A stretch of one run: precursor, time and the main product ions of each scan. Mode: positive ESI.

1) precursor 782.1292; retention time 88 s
'144.081': 10000 / '145.084': 859 / '161.108': 2151 / '162.111': 249 / '622.026': 1920

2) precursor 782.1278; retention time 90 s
'144.081': 10000 / '145.085': 1017 / '161.108': 2007 / '162.110': 217 / '622.029': 2098

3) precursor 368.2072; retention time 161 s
'110.070': 448 / '129.105': 387 / '191.129': 417 / '204.141': 432 / '223.119': 1730 / '232.133': 1079 / '236.129': 392 / '237.146': 438 / '250.143': 819 / '251.145': 636 / '268.156': 2158 / '269.159': 392 / '297.993': 580 / '307.173': 662 / '368.207': 10000

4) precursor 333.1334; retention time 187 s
'100.076': 670 / '101.060': 734 / '107.086': 344 / '112.076': 324 / '123.045': 957 / '137.097': 1522 / '138.097': 430 / '145.065': 445 / '149.063': 631 / '172.132': 973 / '179.071': 412 / '190.048': 496 / '236.166': 1516 / '254.178': 346 / '272.186': 10000 / '273.191': 1709 / '274.194': 320 / '279.100': 318

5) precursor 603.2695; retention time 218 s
'227.059': 1931 / '245.070': 3296 / '246.074': 363 / '263.081': 5542 / '264.083': 624 / '281.092': 438 / '415.164': 10000 / '416.167': 2072 / '417.171': 527 / '433.177': 626

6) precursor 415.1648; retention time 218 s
'153.022': 213 / '171.035': 448 / '189.043': 266 / '191.040': 215 / '209.049': 1697 / '209.076': 225 / '227.059': 6602 / '228.062': 570 / '245.070': 10000 / '246.073': 669 / '263.080': 8882 / '264.085': 1072 / '265.086': 327 / '281.091': 522 / '282.093': 207 / '413.258': 306 / '415.166': 526

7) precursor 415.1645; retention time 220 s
'182.118': 1692 / '209.050': 1581 / '209.081': 875 / '227.059': 6499 / '228.063': 752 / '245.071': 10000 / '246.076': 1581 / '263.081': 7563 / '264.085': 893 / '267.117': 705 / '281.092': 811 / '325.074': 958 / '329.071': 911 / '359.080': 711 / '369.062': 1052 / '387.072': 1022 / '405.081': 652 / '413.253': 1857

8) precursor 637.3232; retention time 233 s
'249.108': 400 / '287.140': 1453 / '303.139': 1243 / '305.152': 1874 / '321.144': 1067 / '343.125': 483 / '343.165': 2688 / '344.127': 604 / '344.174': 10000 / '345.181': 2072 / '369.218': 400 / '469.255': 1843 / '470.257': 452 / '471.257': 552 / '512.236': 894 / '513.240': 535 / '533.107': 438 / '637.320': 3921

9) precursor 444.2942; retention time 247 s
'101.060': 677 / '112.076': 430 / '123.043': 517 / '136.062': 2979 / '137.067': 393 / '142.087': 2583 / '160.097': 10000 / '161.100': 471 / '212.166': 493 / '230.175': 1143 / '258.169': 1155 / '260.185': 956 / '266.173': 500 / '302.194': 900 / '332.204': 599 / '372.240': 864 / '428.307': 442 / '444.295': 952

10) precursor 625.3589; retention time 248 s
'393.973': 261 / '455.987': 258 / '468.249': 208 / '475.994': 327 / '477.991': 420 / '540.006': 1250 / '541.007': 209 / '558.017': 492 / '622.029': 10000 / '623.032': 2424

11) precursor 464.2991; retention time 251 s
'105.069': 209 / '110.072': 259 / '111.083': 202 / '119.086': 230 / '136.039': 242 / '136.062': 1785 / '137.048': 287 / '152.055': 967 / '159.122': 236 / '255.116': 234 / '292.192': 323 / '315.182': 226 / '329.108': 213 / '369.203': 289 / '461.288': 238 / '462.285': 282 / '462.342': 295 / '464.302': 10000

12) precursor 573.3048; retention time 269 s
'123.042': 807 / '137.060': 880 / '148.078': 944 / '223.124': 1257 / '239.131': 581 / '239.158': 731 / '241.171': 1216 / '243.187': 1797 / '251.125': 753 / '254.180': 908 / '255.186': 10000 / '256.191': 1628 / '305.130': 1152 / '313.125': 567 / '389.252': 699 / '555.299': 2164 / '556.296': 817 / '573.303': 3135

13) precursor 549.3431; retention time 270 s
'227.155': 387 / '299.176': 5132 / '300.183': 10000 / '301.187': 1628 / '424.260': 1381 / '425.268': 2118 / '426.274': 572 / '547.351': 301 / '549.344': 3320

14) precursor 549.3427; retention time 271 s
'299.176': 4460 / '300.184': 10000 / '301.188': 1985 / '302.193': 337 / '424.259': 723 / '425.266': 2207 / '426.271': 699 / '547.275': 253 / '547.342': 226 / '549.341': 3115

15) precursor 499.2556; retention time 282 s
'231.093': 280 / '251.095': 599 / '257.108': 275 / '267.120': 351 / '269.107': 3455 / '270.109': 513 / '271.114': 229 / '287.117': 5762 / '288.120': 829 / '305.128': 10000 / '306.131': 1466 / '307.132': 298 / '323.137': 1192 / '499.256': 1151

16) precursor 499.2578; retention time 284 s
'119.086': 618 / '123.044': 587 / '123.077': 591 / '135.078': 521 / '181.084': 754 / '209.079': 762 / '231.089': 555 / '237.113': 703 / '251.096': 1675 / '267.120': 571 / '269.105': 3516 / '270.111': 536 / '287.117': 5083 / '288.122': 1301 / '297.112': 521 / '305.127': 10000 / '306.131': 1880 / '323.138': 1076

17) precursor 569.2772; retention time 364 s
'123.043': 1025 / '165.088': 382 / '197.077': 441 / '209.080': 882 / '223.095': 495 / '251.123': 612 / '255.119': 621 / '267.124': 418 / '295.159': 477 / '307.112': 373 / '309.166': 427 / '311.180': 463 / '497.292': 459 / '523.259': 477 / '541.283': 895 / '567.259': 1219 / '567.344': 675 / '569.274': 10000

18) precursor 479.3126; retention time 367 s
'98.978': 413 / '121.101': 464 / '123.042': 649 / '123.075': 492 / '131.085': 520 / '137.062': 575 / '159.118': 367 / '179.067': 441 / '191.063': 487 / '193.084': 367 / '221.121': 441 / '223.094': 376 / '277.141': 441 / '295.145': 413 / '349.161': 501 / '476.295': 399 / '477.304': 413 / '479.313': 10000

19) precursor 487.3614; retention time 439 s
'123.041': 500 / '123.081': 257 / '133.102': 1102 / '137.057': 316 / '149.096': 424 / '153.089': 370 / '181.084': 220 / '197.078': 257 / '209.076': 277 / '485.337': 289 / '487.362': 10000

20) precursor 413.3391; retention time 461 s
'105.071': 4016 / '109.102': 5902 / '121.099': 4418 / '123.041': 6547 / '149.133': 8352 / '175.148': 7669 / '177.164': 4659 / '179.108': 4696 / '187.147': 5139 / '199.147': 4578 / '201.164': 4979 / '203.176': 5902 / '209.076': 10000 / '223.095': 4739 / '255.118': 8474 / '281.112': 4136 / '377.322': 4536 / '396.332': 4096

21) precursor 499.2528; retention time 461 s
'123.042': 10000 / '132.988': 2175 / '137.057': 2900 / '164.078': 2218 / '181.086': 5200 / '183.062': 3730 / '191.108': 3071 / '193.081': 2345 / '195.100': 2218 / '209.078': 2964 / '223.095': 2537 / '237.109': 5459 / '251.090': 2345 / '255.124': 2986 / '277.135': 2068 / '291.157': 2133 / '497.274': 4541 / '497.368': 4158

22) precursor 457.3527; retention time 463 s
'80.949': 446 / '107.089': 423 / '123.042': 1792 / '123.082': 574 / '137.057': 859 / '139.074': 556 / '145.099': 414 / '181.084': 850 / '183.063': 482 / '193.084': 482 / '197.079': 1075 / '207.107': 478 / '209.078': 450 / '223.100': 878 / '255.116': 892 / '267.123': 731 / '269.140': 478 / '457.349': 10000

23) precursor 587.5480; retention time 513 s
'123.042': 1581 / '137.057': 594 / '181.083': 1188 / '183.061': 682 / '193.083': 754 / '195.096': 894 / '197.076': 703 / '209.078': 785 / '211.094': 811 / '223.094': 801 / '253.139': 589 / '255.117': 986 / '265.111': 573 / '269.137': 728 / '281.137': 547 / '329.159': 1038 / '558.014': 682 / '587.550': 10000

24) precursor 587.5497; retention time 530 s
'113.058': 422 / '123.042': 1373 / '179.103': 275 / '181.085': 450 / '183.065': 334 / '193.083': 338 / '197.078': 450 / '209.076': 564 / '210.084': 315 / '237.109': 546 / '251.128': 257 / '253.142': 266 / '255.121': 625 / '267.118': 392 / '269.140': 357 / '283.116': 448 / '311.151': 317 / '587.548': 10000

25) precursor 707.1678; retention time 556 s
'181.083': 389 / '183.062': 307 / '197.080': 431 / '211.093': 424 / '216.928': 283 / '237.107': 483 / '255.120': 476 / '263.125': 374 / '277.132': 322 / '311.157': 273 / '327.139': 359 / '329.153': 446 / '341.160': 290 / '355.072': 342 / '385.189': 325 / '403.195': 273 / '705.393': 293 / '707.169': 10000

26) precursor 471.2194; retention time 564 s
'121.062': 1864 / '123.042': 10000 / '137.058': 4016 / '181.085': 3328 / '183.064': 1520 / '184.886': 1692 / '193.084': 2744 / '195.102': 1403 / '197.079': 2194 / '209.079': 7031 / '211.090': 1472 / '221.115': 1444 / '223.094': 4409 / '237.112': 1685 / '255.120': 2991 / '267.120': 1953 / '281.133': 1678 / '469.253': 1431

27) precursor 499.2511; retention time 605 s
'123.041': 9126 / '137.058': 3018 / '179.068': 3052 / '179.106': 2744 / '181.084': 10000 / '183.065': 3306 / '193.085': 3826 / '195.100': 4648 / '197.079': 2910 / '209.079': 2957 / '223.097': 3218 / '235.131': 2834 / '237.110': 6865 / '251.122': 2732 / '255.119': 4695 / '295.156': 2622 / '369.188': 2588 / '499.253': 3396

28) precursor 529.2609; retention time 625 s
'121.062': 3291 / '123.042': 10000 / '137.058': 6401 / '165.051': 3474 / '179.068': 3188 / '181.083': 9771 / '183.061': 3667 / '195.098': 4875 / '197.078': 5034 / '209.077': 5693 / '211.097': 3850 / '223.096': 3918 / '237.110': 3496 / '255.122': 4624 / '267.121': 4612 / '281.137': 3337 / '295.154': 3496 / '325.160': 2791

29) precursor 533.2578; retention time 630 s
'123.042': 10000 / '137.058': 6738 / '158.965': 2244 / '179.068': 2812 / '181.084': 4302 / '183.065': 1918 / '195.098': 2722 / '197.077': 4065 / '209.078': 1855 / '211.094': 2126 / '251.124': 1925 / '255.119': 5527 / '267.120': 1627 / '269.136': 2168 / '295.152': 1974 / '329.158': 2507 / '531.381': 1731 / '531.482': 5815

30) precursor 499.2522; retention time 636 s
'123.042': 10000 / '137.057': 5186 / '179.106': 3643 / '181.083': 9912 / '183.064': 2664 / '193.084': 3970 / '195.099': 8081 / '197.079': 3213 / '209.077': 2888 / '211.094': 2900 / '223.094': 3594 / '235.129': 3550 / '237.111': 8545 / '255.121': 6855 / '295.151': 5229 / '309.167': 3638 / '369.186': 3088 / '499.255': 3562

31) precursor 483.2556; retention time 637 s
'123.042': 10000 / '179.069': 2529 / '181.084': 6079 / '193.082': 2705 / '195.099': 3577 / '197.077': 2277 / '209.078': 2891 / '223.094': 2693 / '235.130': 2314 / '237.110': 7085 / '255.120': 2452 / '279.161': 2041 / '295.151': 4937 / '351.178': 1980 / '353.190': 2622 / '481.242': 1991 / '481.270': 2112 / '483.255': 3828

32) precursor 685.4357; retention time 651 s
'123.041': 484 / '137.057': 285 / '181.082': 193 / '195.097': 150 / '197.079': 307 / '209.078': 174 / '216.923': 171 / '223.093': 177 / '255.123': 221 / '311.147': 238 / '313.166': 166 / '325.159': 169 / '329.156': 334 / '341.158': 185 / '369.187': 209 / '385.179': 242 / '683.349': 192 / '685.435': 10000

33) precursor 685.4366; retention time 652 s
'123.042': 280 / '181.084': 274 / '195.099': 108 / '197.078': 183 / '209.078': 127 / '216.923': 184 / '226.952': 159 / '237.109': 232 / '255.122': 300 / '283.119': 121 / '325.161': 143 / '329.158': 142 / '341.158': 148 / '369.187': 132 / '381.191': 163 / '385.183': 155 / '683.365': 110 / '685.436': 10000

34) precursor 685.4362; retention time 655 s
'123.042': 186 / '137.057': 98 / '181.084': 129 / '183.063': 80 / '193.084': 110 / '197.079': 102 / '211.095': 69 / '237.110': 89 / '255.121': 94 / '267.119': 86 / '295.153': 74 / '329.158': 75 / '341.155': 71 / '367.170': 73 / '369.189': 67 / '381.190': 76 / '385.181': 111 / '685.436': 10000

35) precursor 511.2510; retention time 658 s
'121.062': 3252 / '123.042': 10000 / '137.058': 4441 / '177.089': 2186 / '179.068': 3521 / '181.084': 5713 / '193.083': 3765 / '195.098': 2135 / '197.078': 4231 / '209.079': 4304 / '211.093': 2192 / '223.095': 5059 / '237.110': 7051 / '251.128': 2693 / '255.120': 2312 / '267.120': 2761 / '279.121': 2318 / '325.163': 2301

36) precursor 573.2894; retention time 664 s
'123.042': 10000 / '137.058': 5762 / '181.082': 6411 / '193.084': 2800 / '195.098': 5205 / '197.079': 4070 / '209.078': 3149 / '211.095': 2437 / '237.110': 5054 / '239.125': 2598 / '253.141': 2637 / '255.119': 4285 / '267.119': 2715 / '295.154': 3013 / '311.145': 2502 / '313.161': 2632 / '329.156': 3525 / '571.315': 2593

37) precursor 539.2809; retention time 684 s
'123.041': 6294 / '137.057': 2717 / '177.089': 2864 / '181.084': 6167 / '193.083': 2695 / '197.078': 2184 / '223.095': 2389 / '235.129': 2981 / '237.110': 4546 / '251.127': 2642 / '281.294': 2168 / '282.280': 10000 / '283.284': 3191 / '295.151': 5156 / '299.308': 2252 / '349.201': 1936 / '537.286': 2009 / '539.278': 2432

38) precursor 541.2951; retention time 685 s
'123.042': 10000 / '137.057': 4224 / '163.074': 2847 / '179.070': 4102 / '181.083': 8208 / '193.082': 4507 / '195.099': 3406 / '197.079': 3777 / '209.079': 5254 / '223.097': 2771 / '235.131': 3054 / '237.110': 8833 / '239.125': 3040 / '253.143': 3308 / '293.138': 3081 / '295.152': 4734 / '539.282': 4734 / '541.298': 4189

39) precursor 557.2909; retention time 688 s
'123.042': 10000 / '137.057': 4448 / '158.964': 3191 / '177.088': 3123 / '179.068': 2666 / '181.083': 8320 / '193.086': 2822 / '195.101': 5308 / '197.079': 3774 / '223.094': 3052 / '226.951': 2991 / '235.131': 2739 / '237.111': 2690 / '255.121': 4209 / '295.152': 5396 / '311.145': 2639 / '351.176': 3286 / '555.276': 3257

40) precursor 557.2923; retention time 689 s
'123.042': 10000 / '137.058': 4624 / '158.965': 2708 / '181.084': 9458 / '193.082': 2751 / '195.101': 4080 / '197.079': 4922 / '209.079': 3257 / '211.096': 2935 / '223.094': 4839 / '235.128': 2668 / '237.108': 4487 / '253.107': 3044 / '255.121': 4412 / '295.153': 2947 / '425.217': 2629 / '555.281': 2908 / '557.296': 4392

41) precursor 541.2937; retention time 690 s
'123.042': 10000 / '137.059': 2908 / '179.068': 2734 / '179.105': 3154 / '181.084': 7319 / '193.083': 3074 / '195.101': 3694 / '209.079': 4688 / '223.094': 2367 / '235.131': 3447 / '237.110': 5527 / '255.122': 2920 / '267.122': 2954 / '277.142': 2612 / '295.153': 4714 / '409.223': 3040 / '539.284': 3054 / '541.298': 4233

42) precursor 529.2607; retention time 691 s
'123.042': 10000 / '137.058': 4998 / '158.965': 2805 / '179.068': 2136 / '181.084': 5015 / '183.062': 1858 / '193.085': 2878 / '195.097': 2507 / '197.079': 3220 / '209.080': 3398 / '211.093': 3245 / '237.110': 2786 / '255.120': 4390 / '267.123': 3152 / '295.151': 2515 / '311.146': 1945 / '325.165': 2427 / '527.287': 2595

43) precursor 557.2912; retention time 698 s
'123.041': 10000 / '137.058': 3618 / '158.966': 2527 / '179.068': 2517 / '179.105': 3679 / '181.083': 9307 / '193.085': 3352 / '195.101': 4368 / '197.080': 3640 / '209.079': 4111 / '235.132': 2681 / '237.109': 6436 / '239.125': 2603 / '251.127': 2947 / '255.122': 4814 / '267.121': 2610 / '295.154': 3242 / '557.287': 2642

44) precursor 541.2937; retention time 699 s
'123.042': 10000 / '137.060': 2515 / '179.067': 2996 / '181.084': 4700 / '193.083': 2974 / '195.099': 3708 / '197.080': 2600 / '209.078': 3264 / '223.094': 3044 / '235.131': 2350 / '237.110': 4556 / '251.126': 2267 / '255.124': 2524 / '293.139': 2639 / '295.153': 4507 / '351.179': 2174 / '539.279': 2935 / '541.298': 3127

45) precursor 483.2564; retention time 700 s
'121.064': 3311 / '123.042': 8931 / '137.057': 5347 / '177.089': 4756 / '179.069': 4006 / '181.084': 10000 / '193.084': 4771 / '195.099': 4993 / '209.079': 4980 / '221.114': 3792 / '223.096': 6426 / '235.132': 3845 / '237.111': 7959 / '253.105': 3433 / '293.174': 3345 / '295.153': 5283 / '353.196': 3770 / '483.258': 5371

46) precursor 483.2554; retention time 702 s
'121.064': 3223 / '123.042': 10000 / '137.059': 2886 / '179.067': 3643 / '181.083': 6865 / '193.082': 3218 / '195.099': 4604 / '197.077': 3479 / '209.076': 4165 / '223.093': 6069 / '235.131': 3716 / '237.110': 7969 / '251.124': 3142 / '255.119': 3728 / '295.151': 6650 / '351.180': 4553 / '481.238': 3347 / '483.255': 4028

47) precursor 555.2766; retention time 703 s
'123.041': 10000 / '137.057': 4038 / '163.074': 2119 / '179.067': 2664 / '181.083': 8755 / '193.084': 3110 / '195.099': 3704 / '197.075': 2135 / '209.077': 3020 / '223.093': 2744 / '237.109': 6309 / '251.125': 3757 / '255.122': 4900 / '293.138': 2394 / '295.150': 3740 / '309.169': 2350 / '553.291': 2448 / '555.285': 2593

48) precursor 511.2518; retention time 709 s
'123.041': 10000 / '181.083': 5952 / '183.063': 2866 / '193.085': 4666 / '195.098': 3018 / '197.079': 2954 / '207.100': 2976 / '209.079': 7661 / '223.093': 3975 / '237.108': 4883 / '251.124': 2791 / '253.105': 2783 / '255.119': 3003 / '256.264': 3523 / '267.121': 4480 / '325.160': 3303 / '509.246': 2859 / '509.279': 2900

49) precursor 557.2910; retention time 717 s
'123.042': 10000 / '137.057': 6021 / '177.089': 3223 / '179.068': 3179 / '181.084': 9844 / '183.063': 3167 / '193.084': 3733 / '195.099': 4570 / '197.079': 4846 / '223.095': 2817 / '237.108': 6460 / '253.106': 3677 / '255.122': 5415 / '295.150': 4224 / '311.146': 3867 / '313.159': 3215 / '555.278': 3528 / '557.291': 3804

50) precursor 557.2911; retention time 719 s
'123.042': 8652 / '137.057': 2839 / '181.084': 10000 / '183.061': 2312 / '195.099': 4282 / '197.080': 2915 / '209.078': 3098 / '223.094': 3188 / '237.111': 4888 / '251.125': 3188 / '253.104': 2430 / '255.121': 4438 / '267.119': 2585 / '295.152': 4849 / '311.147': 2834 / '313.163': 2451 / '555.303': 2435 / '557.288': 3508

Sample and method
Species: Ceratotherium simum simum
Acquired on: maXis
Study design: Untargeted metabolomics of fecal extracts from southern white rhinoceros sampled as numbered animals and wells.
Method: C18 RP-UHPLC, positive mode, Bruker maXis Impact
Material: feces
Extract: methanol
Title: SD Zoo - TheWilds - Maxis
Accession: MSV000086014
